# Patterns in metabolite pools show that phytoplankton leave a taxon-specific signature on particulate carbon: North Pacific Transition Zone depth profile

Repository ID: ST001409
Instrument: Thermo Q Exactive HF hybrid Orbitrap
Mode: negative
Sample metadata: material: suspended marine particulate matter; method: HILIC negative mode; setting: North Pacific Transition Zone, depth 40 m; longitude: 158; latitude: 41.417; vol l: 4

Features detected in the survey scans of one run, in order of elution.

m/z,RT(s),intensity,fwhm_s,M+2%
121.051,668,8.2e4,6,-
97.215,668,7.1e4,30,-
96.723,668,6.6e4,9,-
61.017,669,3.5e5,7,-
197.808,669,2.8e5,16,-
195.811,669,2.1e5,13,-
98.948,669,2.1e5,11,-
60.948,669,1.7e5,5,-
175.061,669,1.5e5,11,-
91.058,669,1.3e5,8,-
190.039,669,1.1e5,9,-
273.121,669,1.1e5,14,-
271.005,669,9.9e4,5,-
148.051,669,9.6e4,8,-
60.978,669,7.7e4,7,-
95.024,669,6.7e4,8,-
140.919,670,2.6e5,25,-
197.022,670,1.4e5,8,-
79.956,670,8.7e4,11,-
162.893,670,8.5e4,15,-
201.077,670,7.8e4,6,-
96.918,670,6.9e4,12,-
128.034,670,5.1e4,10,-
118.903,671,1.7e5,21,-
302.102,671,1.2e5,7,-
191.036,671,7.9e4,9,-
239.141,671,7.3e4,11,-
191.067,671,6.0e4,5,-
107.035,672,4.6e5,12,-
132.056,672,3.3e5,11,-
427.123,672,2.5e5,7,-
256.096,672,2.2e5,8,-
92.024,672,1.6e5,5,-
163.062,672,1.2e5,10,-
136.051,672,1.2e5,10,-
171.067,672,1.2e5,12,-
143.071,672,8.7e4,11,-
256.237,672,6.9e4,11,-
121.029,673,2.4e5,10,-
381.111,673,2.3e5,7,-
